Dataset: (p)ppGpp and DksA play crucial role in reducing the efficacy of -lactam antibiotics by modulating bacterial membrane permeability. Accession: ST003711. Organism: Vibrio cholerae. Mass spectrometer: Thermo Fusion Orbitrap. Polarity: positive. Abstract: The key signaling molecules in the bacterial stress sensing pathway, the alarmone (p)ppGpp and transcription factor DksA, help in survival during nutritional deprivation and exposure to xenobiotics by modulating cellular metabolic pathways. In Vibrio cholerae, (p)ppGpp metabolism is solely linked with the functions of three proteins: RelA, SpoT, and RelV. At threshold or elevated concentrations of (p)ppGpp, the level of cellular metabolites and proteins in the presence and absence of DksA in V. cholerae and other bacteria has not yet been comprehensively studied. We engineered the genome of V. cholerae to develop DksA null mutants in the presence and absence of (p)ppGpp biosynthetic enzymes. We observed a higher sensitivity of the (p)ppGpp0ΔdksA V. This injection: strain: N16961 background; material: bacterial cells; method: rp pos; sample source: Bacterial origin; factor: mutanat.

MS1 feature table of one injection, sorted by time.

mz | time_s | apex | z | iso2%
357.7404 | 680 | 1.9e4 | - | -
350.3267 | 680 | 1.6e4 | - | -
685.5093 | 680 | 1.3e4 | - | -
172.7506 | 680 | 1.1e4 | - | -
679.4739 | 680 | 1.1e4 | - | -
790.5868 | 680 | 1.0e4 | - | -
565.4825 | 680 | 9.3e3 | - | -
374.7148 | 680 | 9.0e3 | - | -
136.9542 | 680 | 7.8e3 | - | -
291.1956 | 682 | 3.4e4 | - | -
373.2184 | 682 | 3.3e4 | 2 | -
408.3320 | 682 | 3.2e4 | - | -
588.5012 | 682 | 1.1e4 | - | -
330.3066 | 682 | 8.4e3 | - | -
88.0839 | 682 | 7.5e3 | - | -
678.4998 | 682 | 7.0e3 | - | -
89.0598 | 682 | 6.6e3 | - | -
363.1965 | 684 | 2.6e4 | - | -
696.3675 | 684 | 1.5e4 | - | -
763.5946 | 684 | 8.1e3 | - | -
443.2140 | 684 | 7.2e3 | - | -
141.9587 | 684 | 5.8e3 | - | -
356.3161 | 685 | 2.1e4 | - | -
278.2458 | 685 | 1.9e4 | - | -
472.8351 | 685 | 1.6e4 | - | -
686.7045 | 685 | 1.5e4 | - | -
358.2418 | 685 | 1.1e4 | - | -
351.2507 | 685 | 9.7e3 | - | -
285.2214 | 685 | 8.2e3 | - | -
269.2111 | 685 | 6.2e3 | - | -
603.9166 | 687 | 1.5e4 | - | -
368.4253 | 689 | 2.0e4 | - | -
385.1785 | 689 | 1.3e4 | - | -
687.4775 | 689 | 1.2e4 | 2 | -
480.5504 | 691 | 2.0e4 | 1 | -
774.4583 | 691 | 1.8e4 | 1 | -
559.8915 | 691 | 1.7e4 | - | -
353.2299 | 691 | 1.3e4 | - | -
517.4197 | 691 | 1.2e4 | - | -
366.7272 | 691 | 1.2e4 | - | -
411.1880 | 691 | 8.9e3 | - | -
997.1601 | 691 | 8.2e3 | - | -
656.5830 | 691 | 7.5e3 | - | -
425.3627 | 691 | 6.4e3 | - | -
342.7263 | 693 | 1.9e4 | 2 | -
732.5552 | 693 | 1.7e4 | 1 | -
537.8777 | 693 | 1.5e4 | - | -
699.5953 | 693 | 1.4e4 | - | -
427.3032 | 693 | 1.0e4 | - | -
729.4676 | 693 | 9.4e3 | - | -
724.9769 | 694 | 3.3e4 | 2 | -
493.2926 | 694 | 2.9e4 | - | -
615.4963 | 694 | 2.6e4 | 1 | -
533.2851 | 694 | 2.3e4 | - | -
493.8520 | 694 | 2.0e4 | - | -
565.5669 | 694 | 1.7e4 | - | -
344.2618 | 694 | 1.6e4 | - | -
734.4714 | 694 | 1.5e4 | 1 | -
736.8423 | 694 | 1.2e4 | - | -
589.4808 | 694 | 1.1e4 | - | -
766.5602 | 696 | 3.3e4 | 1 | -
275.2370 | 696 | 2.3e4 | - | -
723.9699 | 696 | 1.9e4 | 2 | -
551.5040 | 696 | 1.9e4 | - | -
523.4725 | 696 | 1.6e4 | - | -
746.4974 | 696 | 1.5e4 | - | -
471.8388 | 696 | 1.4e4 | - | -
102.0996 | 696 | 1.3e4 | - | -
447.3467 | 696 | 1.2e4 | - | -
517.4091 | 696 | 9.5e3 | - | -
704.4863 | 698 | 3.1e4 | 1 | -
723.4943 | 698 | 2.7e4 | 2 | -
293.1789 | 698 | 1.6e4 | - | -
312.3261 | 698 | 1.0e4 | - | -
612.5571 | 698 | 1.0e4 | - | -
383.3157 | 698 | 9.3e3 | - | -
792.5759 | 698 | 9.0e3 | - | -
816.5531 | 698 | 8.0e3 | - | -
986.6532 | 698 | 7.8e3 | - | -
700.5986 | 698 | 7.7e3 | - | -
531.4078 | 698 | 6.6e3 | - | -
693.4702 | 700 | 3.2e4 | 1 | -
377.7385 | 700 | 2.9e4 | 2 | -
663.4546 | 700 | 2.2e4 | 1 | -
710.4972 | 700 | 2.1e4 | 1 | -
774.5276 | 700 | 2.1e4 | - | -
399.3470 | 700 | 2.0e4 | - | -
737.9852 | 700 | 1.8e4 | 2 | -
336.6994 | 700 | 1.2e4 | - | -
738.0129 | 700 | 1.1e4 | - | -
721.8318 | 700 | 1.1e4 | 3 | -
589.5191 | 700 | 1.0e4 | - | -
776.5524 | 700 | 9.9e3 | - | -
739.9965 | 700 | 9.6e3 | - | -
715.5092 | 700 | 8.5e3 | - | -
130.9649 | 700 | 8.3e3 | - | -
277.1799 | 700 | 7.9e3 | - | -
665.5326 | 700 | 7.6e3 | - | -
175.9853 | 700 | 7.3e3 | - | -
407.3328 | 700 | 6.5e3 | - | -
319.0333 | 700 | 6.3e3 | - | -
738.9926 | 701 | 2.5e4 | 2 | -
304.2611 | 701 | 2.5e4 | - | -
421.3291 | 701 | 2.0e4 | - | -
152.9693 | 701 | 1.7e4 | - | -
775.4218 | 701 | 1.7e4 | - | -
730.5022 | 701 | 1.7e4 | 1 | -
763.4501 | 701 | 1.3e4 | - | -
552.5078 | 701 | 1.0e4 | - | -
844.5102 | 701 | 9.4e3 | - | -
685.4360 | 701 | 9.0e3 | - | -
449.3604 | 701 | 8.3e3 | - | -
348.3109 | 703 | 2.9e4 | - | -
354.3368 | 703 | 1.7e4 | - | -
245.0508 | 703 | 1.6e4 | - | -
797.5316 | 703 | 1.3e4 | - | -
386.7324 | 703 | 1.3e4 | - | -
617.5124 | 703 | 1.3e4 | - | -
599.3656 | 703 | 1.0e4 | - | -
477.2929 | 703 | 1.0e4 | - | -
259.0665 | 703 | 1.0e4 | - | -
494.3195 | 703 | 9.8e3 | - | -
493.2809 | 703 | 9.6e3 | - | -
499.2751 | 703 | 9.5e3 | - | -
535.4722 | 703 | 9.3e3 | - | -
214.1131 | 703 | 8.4e3 | - | -
475.2369 | 705 | 2.7e4 | - | -
287.2370 | 705 | 2.6e4 | - | -
552.3532 | 705 | 2.4e4 | - | -
750.5367 | 705 | 2.2e4 | - | -
603.5348 | 705 | 2.1e4 | 1 | -
775.5491 | 705 | 1.7e4 | - | -
134.9587 | 705 | 1.7e4 | - | -
677.4809 | 705 | 1.6e4 | - | -
464.3733 | 705 | 1.3e4 | - | -
75.0442 | 705 | 1.2e4 | - | -
199.0941 | 705 | 8.7e3 | - | -
202.0331 | 705 | 7.4e3 | - | -
486.8507 | 705 | 6.1e3 | - | -
628.4996 | 707 | 3.0e4 | - | -
429.2404 | 707 | 2.3e4 | - | -
787.4802 | 707 | 2.3e4 | 1 | 41
633.4550 | 707 | 2.3e4 | - | -
766.4690 | 707 | 2.1e4 | - | -
731.4167 | 707 | 1.8e4 | - | -
672.5257 | 707 | 1.5e4 | - | -
802.4904 | 707 | 1.4e4 | - | -
711.4274 | 707 | 9.8e3 | - | -
388.3423 | 707 | 8.8e3 | - | -
163.0390 | 707 | 8.7e3 | - | -
792.4609 | 707 | 8.0e3 | - | -
669.4471 | 707 | 7.7e3 | - | -
479.3944 | 708 | 3.2e4 | 1 | -
340.3575 | 708 | 3.0e4 | - | -
422.2041 | 708 | 2.8e4 | 2 | -
589.4288 | 708 | 2.6e4 | 1 | -
408.3684 | 708 | 2.5e4 | - | -
369.2976 | 708 | 2.4e4 | - | -
391.3418 | 708 | 2.4e4 | - | -
523.4208 | 708 | 2.2e4 | - | -
706.5023 | 708 | 2.2e4 | 1 | -
435.3682 | 708 | 2.1e4 | - | -
393.2977 | 708 | 1.7e4 | - | -
130.9649 | 708 | 1.5e4 | - | -
567.4469 | 708 | 1.4e4 | - | -
791.4807 | 708 | 1.4e4 | - | -
553.3688 | 708 | 1.3e4 | - | -
762.5023 | 708 | 1.2e4 | - | -
317.1273 | 708 | 1.1e4 | - | -
131.9615 | 708 | 9.2e3 | - | -
154.9647 | 708 | 9.0e3 | - | -
341.2663 | 708 | 9.0e3 | - | -
364.3423 | 708 | 7.3e3 | - | -
805.4540 | 710 | 3.1e4 | 1 | -
177.0071 | 710 | 2.1e4 | - | -
678.4702 | 710 | 1.5e4 | - | -
103.0068 | 710 | 1.4e4 | - | -
257.1360 | 710 | 9.5e3 | - | -
902.5156 | 710 | 9.2e3 | - | -
148.9758 | 712 | 3.4e4 | - | -
88.9911 | 712 | 2.9e4 | - | -
120.9788 | 712 | 2.9e4 | - | -
70.9806 | 712 | 2.7e4 | - | -
168.9804 | 712 | 2.1e4 | - | -
180.9842 | 712 | 2.1e4 | - | -
357.1472 | 712 | 1.4e4 | - | -
105.0398 | 712 | 1.4e4 | - | -
71.9520 | 712 | 1.4e4 | - | -
415.1826 | 712 | 1.3e4 | - | -
429.1984 | 712 | 9.4e3 | - | -
371.1742 | 712 | 8.6e3 | - | -
401.1671 | 712 | 8.5e3 | - | -
764.4305 | 712 | 7.8e3 | - | -
365.1056 | 712 | 7.0e3 | - | -
125.9863 | 714 | 3.4e4 | - | -
144.9809 | 714 | 2.1e4 | - | -
153.0071 | 714 | 1.6e4 | - | -
158.0125 | 714 | 1.3e4 | - | -
194.9999 | 714 | 1.2e4 | - | -
153.0051 | 714 | 1.2e4 | - | -
844.4264 | 714 | 1.2e4 | - | -
827.4362 | 714 | 9.8e3 | - | -
88.9527 | 714 | 9.6e3 | - | -
319.1418 | 714 | 7.1e3 | - | -
137.0767 | 714 | 5.7e3 | - | -
255.0588 | 716 | 2.5e4 | - | -
398.2416 | 716 | 1.9e4 | - | -
151.0452 | 716 | 1.7e4 | - | -
167.0227 | 716 | 1.6e4 | - | -
143.9969 | 716 | 1.3e4 | - | -
120.0198 | 716 | 1.2e4 | - | -
335.1653 | 716 | 1.2e4 | - | -
219.0540 | 716 | 1.1e4 | - | -
371.1630 | 716 | 1.1e4 | - | -
269.2109 | 716 | 9.1e3 | - | -
107.0017 | 716 | 7.1e3 | - | -
131.0016 | 716 | 5.6e3 | - | -
158.9631 | 717 | 3.2e4 | - | -
310.2070 | 717 | 2.0e4 | - | -
246.9438 | 717 | 8.7e3 | - | -
318.1589 | 717 | 7.8e3 | - | -
230.9663 | 717 | 5.3e3 | - | -
285.1912 | 719 | 1.8e4 | - | -
345.1949 | 719 | 1.8e4 | - | -
277.0960 | 719 | 1.3e4 | - | -
121.0174 | 719 | 1.1e4 | - | -
197.0178 | 719 | 8.8e3 | - | -
236.9151 | 719 | 7.9e3 | - | -
133.9762 | 719 | 6.8e3 | - | -
217.1070 | 719 | 6.1e3 | - | -
198.0438 | 719 | 5.1e3 | - | -
144.9482 | 721 | 2.9e4 | - | -
174.9756 | 721 | 2.2e4 | - | -
176.9744 | 721 | 1.5e4 | - | -
80.9480 | 721 | 1.4e4 | - | -
175.0358 | 721 | 9.7e3 | - | -
121.9887 | 721 | 8.4e3 | - | -
203.0591 | 721 | 8.0e3 | - | -
263.9340 | 721 | 6.8e3 | - | -
142.0350 | 721 | 6.1e3 | - | -
327.2508 | 721 | 5.9e3 | - | -
138.9894 | 723 | 1.4e4 | - | -
136.0044 | 723 | 1.4e4 | - | -
301.1326 | 723 | 1.3e4 | - | -
181.0020 | 723 | 8.6e3 | - | -
302.1445 | 723 | 8.0e3 | - | -
277.2649 | 723 | 7.7e3 | - | -
151.9867 | 723 | 7.2e3 | - | -
281.9446 | 723 | 5.8e3 | - | -
209.1153 | 723 | 3.9e3 | - | -
157.0836 | 724 | 3.2e4 | - | -
160.9600 | 724 | 1.9e4 | - | -
299.1984 | 724 | 1.4e4 | - | -
162.9588 | 724 | 1.2e4 | - | -
152.9472 | 724 | 6.9e3 | - | -
169.9373 | 724 | 5.8e3 | - | -
85.9632 | 724 | 5.3e3 | - | -
143.9591 | 724 | 4.4e3 | - | -
359.2105 | 726 | 2.6e4 | - | -
132.1020 | 726 | 1.3e4 | - | -
103.0067 | 726 | 1.3e4 | - | -
166.0023 | 726 | 1.3e4 | - | -
135.9999 | 726 | 1.1e4 | - | -
256.0792 | 726 | 7.7e3 | - | -
141.0907 | 726 | 6.5e3 | - | -
217.8672 | 726 | 6.0e3 | - | -
271.0328 | 726 | 5.9e3 | - | -
394.3470 | 726 | 5.8e3 | - | -
325.1354 | 726 | 5.5e3 | - | -
244.8861 | 726 | 5.4e3 | - | -
163.9876 | 726 | 4.7e3 | - | -
175.9767 | 726 | 4.2e3 | - | -
167.1067 | 728 | 1.3e4 | - | -
140.0319 | 728 | 1.3e4 | - | -
241.2050 | 728 | 9.0e3 | - | -
237.1824 | 728 | 8.6e3 | - | -
144.1020 | 728 | 6.2e3 | - | -
173.0785 | 728 | 5.6e3 | - | -
123.9408 | 728 | 5.4e3 | - | -
183.0994 | 728 | 5.1e3 | - | -
142.9184 | 728 | 4.9e3 | - | -
279.2724 | 728 | 4.0e3 | - | -
255.1721 | 730 | 2.1e4 | - | -
129.0303 | 730 | 2.1e4 | - | -
194.1176 | 730 | 1.9e4 | - | -
325.1777 | 730 | 9.7e3 | - | -
255.1357 | 730 | 8.1e3 | - | -
90.9768 | 730 | 5.6e3 | - | -
251.2007 | 730 | 3.6e3 | - | -
240.1651 | 732 | 1.6e4 | - | -
216.1288 | 732 | 5.1e3 | - | -
314.2173 | 732 | 3.7e3 | - | -
479.1434 | 733 | 7.5e3 | - | -
265.2527 | 733 | 4.1e3 | - | -
376.2596 | 735 | 2.2e4 | - | -
107.9669 | 735 | 1.7e4 | - | -
205.0119 | 735 | 1.4e4 | - | -
159.9823 | 735 | 1.3e4 | - | -
393.2860 | 735 | 1.0e4 | - | -
285.2425 | 735 | 9.7e3 | - | -
141.0907 | 735 | 6.8e3 | - | -
81.0530 | 735 | 5.5e3 | - | -
317.1151 | 735 | 4.4e3 | - | -
191.1043 | 735 | 3.6e3 | - | -
219.0276 | 737 | 9.2e3 | - | -
175.9885 | 737 | 5.8e3 | - | -
187.0014 | 737 | 5.4e3 | - | -
164.1363 | 737 | 3.7e3 | - | -
313.2140 | 739 | 1.9e4 | - | -
113.0190 | 739 | 1.4e4 | - | -
549.0781 | 739 | 5.6e3 | - | -
185.0805 | 739 | 3.2e3 | - | -
123.0034 | 740 | 1.9e4 | - | -
577.9668 | 740 | 8.8e3 | - | -
171.1015 | 740 | 7.6e3 | - | -
251.2369 | 740 | 4.5e3 | - | -
207.1357 | 740 | 4.5e3 | - | -
164.9782 | 740 | 4.1e3 | - | -
377.2630 | 742 | 5.3e3 | - | -
181.0496 | 742 | 5.2e3 | - | -
249.1851 | 742 | 3.8e3 | - | -
159.1016 | 742 | 3.7e3 | - | -
237.1460 | 742 | 3.7e3 | - | -
320.2878 | 742 | 3.4e3 | - | -
119.0704 | 742 | 3.0e3 | - | -
217.1070 | 744 | 7.6e3 | - | -
192.0085 | 744 | 6.2e3 | - | -
352.2824 | 744 | 5.1e3 | - | -
203.1642 | 744 | 4.7e3 | - | -
70.0653 | 744 | 3.8e3 | - | -
138.0547 | 744 | 3.4e3 | - | -
253.2162 | 746 | 8.0e3 | - | -
392.2878 | 746 | 4.7e3 | - | -
149.9974 | 748 | 1.3e4 | - | -
139.0546 | 748 | 1.0e4 | - | -
164.9780 | 748 | 5.2e3 | - | -
145.1224 | 748 | 4.0e3 | - | -
315.1568 | 748 | 3.8e3 | - | -
256.1755 | 748 | 3.3e3 | - | -
235.1905 | 749 | 5.2e3 | - | -
158.1257 | 749 | 5.2e3 | - | -
143.9591 | 749 | 3.9e3 | - | -
133.9617 | 749 | 3.0e3 | - | -
172.9787 | 751 | 1.0e4 | - | -
213.0006 | 751 | 8.6e3 | - | -
239.0763 | 751 | 5.0e3 | - | -
151.0750 | 751 | 4.0e3 | - | -
129.0540 | 751 | 3.6e3 | - | -
563.5554 | 751 | 2.9e3 | - | -
168.0080 | 753 | 7.3e3 | - | -
72.0809 | 753 | 4.0e3 | - | -
268.9217 | 753 | 3.9e3 | - | -
225.1475 | 753 | 3.7e3 | - | -
171.1015 | 755 | 5.9e3 | - | -
163.1118 | 755 | 4.5e3 | - | -
305.1904 | 756 | 8.2e3 | - | -
197.1900 | 756 | 4.2e3 | - | -
181.0836 | 756 | 4.1e3 | - | -
129.0541 | 756 | 4.1e3 | - | -
231.1591 | 756 | 3.9e3 | - | -
154.9557 | 758 | 5.2e3 | - | -
295.0093 | 758 | 4.4e3 | - | -
299.2946 | 758 | 3.9e3 | - | -
159.9692 | 758 | 3.7e3 | - | -
128.1152 | 758 | 2.9e3 | - | -
241.2048 | 760 | 6.5e3 | - | -
316.1333 | 760 | 4.6e3 | - | -
227.1643 | 762 | 4.4e3 | - | -
273.2061 | 762 | 4.2e3 | - | -
137.0595 | 762 | 4.1e3 | - | -
217.0319 | 763 | 1.0e4 | - | -
164.9799 | 763 | 6.7e3 | - | -
432.0261 | 763 | 6.5e3 | - | -
116.0166 | 763 | 6.4e3 | - | -
181.0020 | 763 | 5.7e3 | - | -
197.1166 | 763 | 3.9e3 | - | -
563.5549 | 763 | 3.8e3 | - | -
267.2320 | 763 | 3.6e3 | - | -
477.1464 | 765 | 3.0e4 | - | -
135.0233 | 765 | 2.4e4 | - | -
207.1591 | 765 | 4.9e3 | - | -
122.0894 | 765 | 3.6e3 | - | -
191.1794 | 765 | 3.6e3 | - | -
617.1979 | 765 | 3.5e3 | - | -
334.1887 | 767 | 8.7e3 | - | -
183.1016 | 767 | 8.3e3 | - | -
206.0668 | 767 | 4.2e3 | - | -
141.0659 | 767 | 3.7e3 | - | -
247.1121 | 769 | 6.6e3 | - | -
234.9462 | 769 | 6.4e3 | - | -
274.9387 | 769 | 5.5e3 | - | -
223.0966 | 769 | 4.6e3 | - | -
263.2493 | 769 | 3.8e3 | - | -
265.2164 | 769 | 3.7e3 | - | -
200.2010 | 769 | 3.3e3 | - | -
171.1015 | 771 | 6.9e3 | - | -
430.0885 | 771 | 4.8e3 | - | -
192.0084 | 771 | 4.7e3 | - | -
307.1123 | 771 | 4.0e3 | - | -
203.0591 | 771 | 3.6e3 | - | -
